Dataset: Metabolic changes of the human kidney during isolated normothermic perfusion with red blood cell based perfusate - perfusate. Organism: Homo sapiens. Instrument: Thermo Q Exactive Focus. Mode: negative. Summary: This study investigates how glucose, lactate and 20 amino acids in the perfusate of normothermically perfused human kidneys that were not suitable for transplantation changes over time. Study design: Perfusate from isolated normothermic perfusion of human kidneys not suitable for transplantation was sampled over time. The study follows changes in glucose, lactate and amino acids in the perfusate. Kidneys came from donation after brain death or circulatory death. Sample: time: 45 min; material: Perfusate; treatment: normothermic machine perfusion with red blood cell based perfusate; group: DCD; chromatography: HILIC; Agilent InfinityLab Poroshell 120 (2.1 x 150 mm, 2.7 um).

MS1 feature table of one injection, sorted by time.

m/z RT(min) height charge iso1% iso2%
237.079 1.95 4.6e4 - - -
150.002 1.95 3.0e4 - - -
222.080 1.95 1.6e5 - - -
217.034 1.95 1.4e5 - - -
88.004 1.95 4.5e4 - - -
194.049 1.95 4.2e4 - - -
242.109 1.95 3.8e4 - - -
175.023 1.95 3.7e4 - - -
167.983 1.95 3.5e4 - - -
236.095 1.96 1.2e5 - - -
422.116 1.96 6.9e4 - - -
207.012 1.96 6.4e4 - - -
253.111 1.96 6.0e4 - - -
76.970 1.96 5.2e4 - - -
231.018 1.96 4.8e4 - - -
430.192 1.96 4.7e4 - - -
325.199 1.96 3.1e4 - - -
244.960 1.96 3.1e4 - - -
223.095 1.96 3.0e4 - - -
116.035 1.96 2.9e4 - - -
221.066 1.96 3.4e4 - - -
298.155 1.97 4.3e4 - - -
168.999 1.97 1.1e5 - - -
280.069 1.97 3.1e4 - - -
205.159 1.98 1.9e5 - - -
305.247 1.98 1.1e5 - - -
111.020 1.99 2.3e5 - - -
327.232 1.99 1.8e5 1 30 -
309.279 1.99 1.5e5 - - -
363.250 1.99 1.5e5 1 28 -
307.263 1.99 1.1e5 - - -
309.173 1.99 9.0e4 - - -
339.207 1.99 7.7e4 - - -
353.342 1.99 5.1e4 - - -
353.199 1.99 4.9e4 - - -
342.269 1.99 4.8e4 - - -
361.234 1.99 4.3e4 - - -
157.061 1.99 4.0e4 - - -
399.219 1.99 4.0e4 - - -
388.876 1.99 3.5e4 - - -
